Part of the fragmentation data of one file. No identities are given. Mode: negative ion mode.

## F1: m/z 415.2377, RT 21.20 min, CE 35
high (>40%) | 193.0548 239.1891 397.2251
mid (10-40%) | 175.0425 240.1927 335.1248 371.2428
low (<10%) | 157.0303 297.1999 398.2288

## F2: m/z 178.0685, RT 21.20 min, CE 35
high (>40%) | 133.9287

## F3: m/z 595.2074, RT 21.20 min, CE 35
high (>40%) | 549.2009
mid (10-40%) | 550.2040

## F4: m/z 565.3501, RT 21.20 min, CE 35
high (>40%) | 503.3435
mid (10-40%) | 193.0493 371.2895 389.3018 390.2279 497.3170 504.3470 547.3373
low (<10%) | 521.2276 548.3404

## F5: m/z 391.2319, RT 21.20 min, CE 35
high (>40%) | 303.1710 373.2190
mid (10-40%) | 157.0266 175.0388 215.1832 312.1509 331.2049 374.2228
low (<10%) | 113.0326 193.0512

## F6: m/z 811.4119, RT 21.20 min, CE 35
high (>40%) | 465.2484
mid (10-40%) | 466.2518 675.2441
low (<10%) | 345.1531 383.1525

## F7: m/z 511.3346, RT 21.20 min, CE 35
high (>40%) | 393.2975 493.3223 494.3260
mid (10-40%) | 451.3082 452.3118
low (<10%) | 291.2567 333.2711 335.2869 394.3012

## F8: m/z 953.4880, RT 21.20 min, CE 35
high (>40%) | 465.2486
mid (10-40%) | 466.2515
low (<10%) | 777.3429

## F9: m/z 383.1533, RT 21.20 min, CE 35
high (>40%) | 209.1365 220.0645 259.1336 301.1440 302.1477 303.0873 303.1501
mid (10-40%) | 278.1946 304.1188 365.2337

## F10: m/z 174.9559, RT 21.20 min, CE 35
high (>40%) | 146.9607

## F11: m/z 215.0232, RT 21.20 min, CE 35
high (>40%) | 135.0364

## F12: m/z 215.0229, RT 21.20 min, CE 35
high (>40%) | 135.0187

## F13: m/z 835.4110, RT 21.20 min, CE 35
high (>40%) | 465.2484
mid (10-40%) | 466.2519 659.3734
low (<10%) | 369.1526 467.2539 658.3639

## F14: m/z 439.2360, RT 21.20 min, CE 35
high (>40%) | 263.1872 379.2083
mid (10-40%) | 167.0838 193.0527 263.0874 305.2013 321.1979 359.2171 421.2232 421.2979

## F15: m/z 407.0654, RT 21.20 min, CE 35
high (>40%) | 231.0328
low (<10%) | 232.0362 327.1079 343.2638 345.2794 363.2900

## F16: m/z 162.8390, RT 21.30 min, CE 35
high (>40%) | 148.0497
mid (10-40%) | 101.0225 118.9904 119.0478 119.9051 135.0423
low (<10%) | 82.0284 122.0349 143.9221 147.0294

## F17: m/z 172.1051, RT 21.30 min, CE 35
high (>40%) | 155.9873 157.0419

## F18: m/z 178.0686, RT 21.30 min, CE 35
high (>40%) | 133.9726

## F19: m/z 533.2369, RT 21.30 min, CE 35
high (>40%) | 465.2488
mid (10-40%) | 466.2517

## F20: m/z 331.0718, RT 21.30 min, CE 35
high (>40%) | 208.1781 288.0217
mid (10-40%) | 288.9072

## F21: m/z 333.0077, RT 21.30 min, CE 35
high (>40%) | 252.9803
mid (10-40%) | 253.9693

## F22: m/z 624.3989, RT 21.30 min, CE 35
high (>40%) | 448.2329
mid (10-40%) | 449.2283

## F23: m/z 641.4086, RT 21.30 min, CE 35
high (>40%) | 465.3607 567.3637 579.4016
mid (10-40%) | 521.2817 568.3677 574.3166 580.4054 595.2958 623.3939
low (<10%) | 466.3630

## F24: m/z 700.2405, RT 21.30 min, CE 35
high (>40%) | 212.0018 465.2486 632.1527
mid (10-40%) | 295.0276 466.2518 480.2778 496.2725 498.2890 524.0973 633.1557

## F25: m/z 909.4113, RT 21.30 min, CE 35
high (>40%) | 443.1778 465.1366
mid (10-40%) | 444.1820 465.2475 733.2877 863.2838
low (<10%) | 383.1530 466.1400 466.2523 641.1889

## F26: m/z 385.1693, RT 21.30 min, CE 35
high (>40%) | 355.1580
mid (10-40%) | 356.1611

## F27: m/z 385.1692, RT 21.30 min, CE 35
high (>40%) | 259.1810 341.1866
mid (10-40%) | 222.0435 260.1845 342.1900 355.1579
low (<10%) | 245.1653 303.1708 315.1707 367.2122

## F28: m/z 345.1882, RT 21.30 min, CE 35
high (>40%) | 113.0353 169.1396 175.0417
mid (10-40%) | 193.0537
low (<10%) | 114.0388 170.1430 301.1727

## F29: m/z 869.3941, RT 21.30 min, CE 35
high (>40%) | 465.2486 693.3608
mid (10-40%) | 663.2624 694.3637
low (<10%) | 466.2518 487.2303 601.2621 664.2657

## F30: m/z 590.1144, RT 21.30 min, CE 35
high (>40%) | 198.8653 523.2081 555.1443
mid (10-40%) | 184.8861 196.8861 413.2658 415.0896 451.1336 457.1000 529.2771

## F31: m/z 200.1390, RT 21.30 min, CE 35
high (>40%) | 173.1255 184.1061 185.1141
mid (10-40%) | 81.0541 118.0780 119.0733 147.1074 158.1343 159.1085 200.1389

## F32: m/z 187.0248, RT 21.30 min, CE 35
high (>40%) | 79.9648 80.9727 107.0602
mid (10-40%) | 125.1089

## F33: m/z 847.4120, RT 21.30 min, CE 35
high (>40%) | 465.2484
mid (10-40%) | 466.2517
low (<10%) | 381.1557

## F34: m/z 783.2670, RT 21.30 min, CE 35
high (>40%) | 295.0274
mid (10-40%) | 273.0196 291.0302 317.0094
low (<10%) | 296.0306 465.2485

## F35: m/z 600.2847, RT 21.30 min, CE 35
high (>40%) | 533.2356
mid (10-40%) | 465.2484 555.1446
low (<10%) | 480.2779 556.1485

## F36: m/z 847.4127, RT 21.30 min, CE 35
high (>40%) | 465.2487
mid (10-40%) | 381.1551 466.2520 671.2373
low (<10%) | 377.0913 465.1390 495.2059 625.2323 671.2887

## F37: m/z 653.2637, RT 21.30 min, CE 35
high (>40%) | 187.0066 465.1368 477.1200 607.1770
mid (10-40%) | 385.0204 449.3264 465.2481 477.2602 585.1731 608.1806

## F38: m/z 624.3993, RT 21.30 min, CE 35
high (>40%) | 448.3507
mid (10-40%) | 449.3542

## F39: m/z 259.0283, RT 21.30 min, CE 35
high (>40%) | 179.0669
low (<10%) | 159.0414 180.0704

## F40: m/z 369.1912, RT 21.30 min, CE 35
high (>40%) | 193.0544
mid (10-40%) | 113.0359 149.1485 175.0422 193.1425
low (<10%) | 194.0579 220.0866 325.2697 351.2513

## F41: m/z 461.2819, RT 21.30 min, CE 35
high (>40%) | 285.2331
mid (10-40%) | 267.2210 285.2362 286.2368 399.2751 443.2690
low (<10%) | 175.0404 417.2895 444.2750

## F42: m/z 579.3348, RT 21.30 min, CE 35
high (>40%) | 511.3403 533.3242
mid (10-40%) | 512.3441 534.3280

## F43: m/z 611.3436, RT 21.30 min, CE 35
high (>40%) | 566.1751 593.3312
mid (10-40%) | 383.1527 435.3109 436.2374 493.3162 521.1787 551.3212 567.1802 594.3346

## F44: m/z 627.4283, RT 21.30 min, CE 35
high (>40%) | 609.4152
mid (10-40%) | 509.3903 567.4008 610.4188
low (<10%) | 451.3808 510.3939 568.4044

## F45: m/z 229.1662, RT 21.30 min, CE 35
high (>40%) | 167.1597 211.1537
mid (10-40%) | 168.1632
low (<10%) | 185.0781 212.1573

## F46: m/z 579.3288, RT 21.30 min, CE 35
high (>40%) | 511.3344 533.3183
mid (10-40%) | 512.3381 534.3220

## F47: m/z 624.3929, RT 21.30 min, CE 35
high (>40%) | 448.3443
mid (10-40%) | 449.3477

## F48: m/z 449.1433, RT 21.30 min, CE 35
high (>40%) | 273.1105 381.1551 403.1369
mid (10-40%) | 175.0244 193.0350 351.1632 382.1585 404.1403
low (<10%) | 215.0169 375.1421

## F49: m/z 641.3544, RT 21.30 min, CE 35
high (>40%) | 465.3216 567.3162 579.3528
mid (10-40%) | 521.2389 568.3196 574.2681 580.3561 595.2445 623.3416
low (<10%) | 391.2843

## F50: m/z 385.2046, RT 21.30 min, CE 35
high (>40%) | 222.0644 259.2054 341.2185 355.1911 367.2463
mid (10-40%) | 305.1310 306.1628 330.2741 367.2825 368.1509

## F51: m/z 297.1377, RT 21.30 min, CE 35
high (>40%) | 96.9596

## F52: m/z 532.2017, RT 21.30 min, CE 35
high (>40%) | 356.1531
mid (10-40%) | 357.1565 452.2368
low (<10%) | 465.1838 465.2946

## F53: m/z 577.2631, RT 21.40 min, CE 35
high (>40%) | 509.2746 531.2568
mid (10-40%) | 510.2784 532.2598
low (<10%) | 498.2888

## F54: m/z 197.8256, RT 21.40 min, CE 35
high (>40%) | 119.0602 153.1053 154.0755
mid (10-40%) | 74.0301 127.0620 135.0929 140.0584 151.0742 169.0877 179.0868

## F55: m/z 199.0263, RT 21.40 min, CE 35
high (>40%) | 119.0243

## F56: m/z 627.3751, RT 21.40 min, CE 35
high (>40%) | 609.3637
mid (10-40%) | 450.3107 451.3427 509.3475 567.3530 610.3672
low (<10%) | 433.3316 448.3064 449.3089 592.1108

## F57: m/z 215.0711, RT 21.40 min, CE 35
high (>40%) | 171.1146

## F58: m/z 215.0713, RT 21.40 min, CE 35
high (>40%) | 171.0247

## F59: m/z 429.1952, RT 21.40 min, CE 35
high (>40%) | 253.0159 349.0901
mid (10-40%) | 193.0344 231.0327 253.0785 253.1805 350.0932 411.1820 414.1718
low (<10%) | 429.1946

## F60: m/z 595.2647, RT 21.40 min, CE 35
high (>40%) | 549.1540
mid (10-40%) | 550.1044

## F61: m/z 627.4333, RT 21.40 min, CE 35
high (>40%) | 609.4201
mid (10-40%) | 451.3852 509.3953 567.4054 590.1682 591.1716 592.1660 610.4237
low (<10%) | 452.3890 568.4098

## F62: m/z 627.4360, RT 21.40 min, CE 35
high (>40%) | 465.2952 592.1683 609.4235
mid (10-40%) | 451.3867 466.2987 559.1965 567.4089 590.1699 591.1744 610.4279

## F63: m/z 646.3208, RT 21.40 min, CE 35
high (>40%) | 470.2879 602.3302
mid (10-40%) | 471.2919 549.3058 586.2989 603.3337 628.3092
low (<10%) | 448.3062 468.2727 571.2875

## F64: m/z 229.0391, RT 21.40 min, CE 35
high (>40%) | 149.0744
low (<10%) | 79.9645 150.0779

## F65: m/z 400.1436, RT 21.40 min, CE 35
high (>40%) | 124.0066 222.0435 382.1325
mid (10-40%) | 383.1358
low (<10%) | 223.0470 318.1703 319.1739

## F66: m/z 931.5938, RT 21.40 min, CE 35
high (>40%) | 465.2052
mid (10-40%) | 466.1638

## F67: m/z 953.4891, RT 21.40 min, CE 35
high (>40%) | 465.2163
mid (10-40%) | 466.2495

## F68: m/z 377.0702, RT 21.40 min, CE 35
high (>40%) | 297.1128
mid (10-40%) | 298.1162

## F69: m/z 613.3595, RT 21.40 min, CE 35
high (>40%) | 595.3476
mid (10-40%) | 385.1697 495.3319 553.3373 596.3512
low (<10%) | 435.3108 437.3260 554.3412

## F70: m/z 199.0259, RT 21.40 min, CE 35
high (>40%) | 119.0613
low (<10%) | 79.9649

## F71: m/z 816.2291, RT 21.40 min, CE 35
high (>40%) | 494.0871 610.0978 682.2067 756.2072
mid (10-40%) | 434.0660 495.0914 508.0661 509.0735 611.1011 757.2110

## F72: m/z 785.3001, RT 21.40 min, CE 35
high (>40%) | 609.2672
mid (10-40%) | 381.1551 403.1369 433.2355 579.1687 610.2704
low (<10%) | 421.1474 434.2388 580.1721

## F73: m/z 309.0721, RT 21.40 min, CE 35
high (>40%) | 229.1074
mid (10-40%) | 230.1114 245.1040
low (<10%) | 227.0916

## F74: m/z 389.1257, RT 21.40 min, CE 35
high (>40%) | 195.0824 265.1675
mid (10-40%) | 180.0576 233.1383 263.1517 309.1615
low (<10%) | 165.0691 196.0861 248.1268 250.1427

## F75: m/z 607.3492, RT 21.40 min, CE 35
high (>40%) | 589.3374
mid (10-40%) | 413.3056 465.2486 547.3270 564.2019 590.3409
low (<10%) | 431.0371 561.2333 563.1906 571.3267

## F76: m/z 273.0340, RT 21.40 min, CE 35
high (>40%) | 193.0692
mid (10-40%) | 159.0607
low (<10%) | 187.0583 194.0729 229.1433

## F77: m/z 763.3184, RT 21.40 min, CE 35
high (>40%) | 381.1549
mid (10-40%) | 382.1585
low (<10%) | 383.1526 587.1558 627.3742

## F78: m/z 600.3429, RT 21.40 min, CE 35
high (>40%) | 533.2882
mid (10-40%) | 465.1836 465.2947 555.1990
low (<10%) | 379.2330 397.2450 480.3259 556.2020

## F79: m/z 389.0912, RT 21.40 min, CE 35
high (>40%) | 195.0657
mid (10-40%) | 180.0422 233.1179 263.1285 265.1441 309.1340
low (<10%) | 165.0551 196.0690 248.1050 250.1207

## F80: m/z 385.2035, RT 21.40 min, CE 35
high (>40%) | 355.1898
mid (10-40%) | 356.1934
low (<10%) | 306.1619 357.2753 367.2448

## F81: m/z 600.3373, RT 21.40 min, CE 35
high (>40%) | 379.2265 397.2387 480.2829 533.2820
mid (10-40%) | 380.2298 398.2415 465.1773 465.2880 480.3201
low (<10%) | 424.2152

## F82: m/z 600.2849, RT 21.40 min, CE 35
high (>40%) | 465.1370 533.2359
mid (10-40%) | 379.1937 465.2482 533.1267
low (<10%) | 397.2042 480.2418 480.2781 532.0441 555.1441

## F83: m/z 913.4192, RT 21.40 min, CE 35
high (>40%) | 509.2745 531.2568 707.2888
mid (10-40%) | 381.1548 510.2781 532.2604 737.3892
low (<10%) | 605.2569 665.2785 708.2922

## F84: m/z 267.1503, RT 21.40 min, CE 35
high (>40%) | 223.1348

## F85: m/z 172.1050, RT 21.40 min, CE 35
high (>40%) | 156.0448 157.0199

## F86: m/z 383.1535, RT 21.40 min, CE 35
high (>40%) | 293.9864 301.1442 302.1480 303.0876 338.9839 339.9917
mid (10-40%) | 220.0644 303.1499 304.1183 365.2337

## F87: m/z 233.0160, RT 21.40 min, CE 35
high (>40%) | 153.0514
mid (10-40%) | 79.9638 126.9638 186.0159
low (<10%) | 80.9718 96.9682 154.0551 218.0783

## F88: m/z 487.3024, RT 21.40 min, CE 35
high (>40%) | 311.2540 467.1588
mid (10-40%) | 312.2576 425.2960 468.1621 469.2904
low (<10%) | 175.0433 193.0555 371.1470 471.3319

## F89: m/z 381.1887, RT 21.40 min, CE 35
high (>40%) | 205.1398
mid (10-40%) | 113.0321 161.1459 175.0384 206.1434 301.1700 302.1291 302.1650
low (<10%) | 301.1340 363.2129

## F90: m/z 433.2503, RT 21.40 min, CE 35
high (>40%) | 175.0431 257.2019
mid (10-40%) | 257.2377 258.2054
low (<10%) | 193.0554 369.1297

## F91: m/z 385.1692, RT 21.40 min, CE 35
high (>40%) | 355.1582
mid (10-40%) | 259.1814 306.1707 356.1614 357.2430 367.2121
low (<10%) | 273.0200 306.1164 306.1348 359.0181

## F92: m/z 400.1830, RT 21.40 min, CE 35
high (>40%) | 124.0209 222.0670 382.1704
mid (10-40%) | 319.2063 383.1737
low (<10%) | 223.0707 225.0895 318.2028 320.2090 381.2660

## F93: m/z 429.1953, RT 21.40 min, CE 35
high (>40%) | 253.0170 411.1835 414.1711
mid (10-40%) | 175.0242 253.1805 349.0915 385.2221 412.1856 413.1632
low (<10%) | 415.1747

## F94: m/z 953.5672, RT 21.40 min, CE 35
high (>40%) | 465.2848
mid (10-40%) | 466.2885

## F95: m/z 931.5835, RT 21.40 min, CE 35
high (>40%) | 465.2850
mid (10-40%) | 466.2888
low (<10%) | 443.2087

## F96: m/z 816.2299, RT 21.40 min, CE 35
high (>40%) | 610.0982
mid (10-40%) | 403.9679 611.1018
low (<10%) | 494.0871 756.2067

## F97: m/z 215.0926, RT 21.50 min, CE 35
high (>40%) | 171.0546
low (<10%) | 171.9649

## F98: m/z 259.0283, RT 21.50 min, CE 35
high (>40%) | 179.0770
mid (10-40%) | 180.0704
low (<10%) | 79.9559 80.9637 159.0414 161.0569 179.0405 187.0353 221.8364 224.0557

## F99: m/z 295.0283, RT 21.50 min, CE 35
high (>40%) | 215.0771
mid (10-40%) | 216.0219
low (<10%) | 250.9686 251.0430

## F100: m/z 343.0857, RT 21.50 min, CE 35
high (>40%) | 191.1073
mid (10-40%) | 124.9908 192.1106
low (<10%) | 235.0972 324.1900
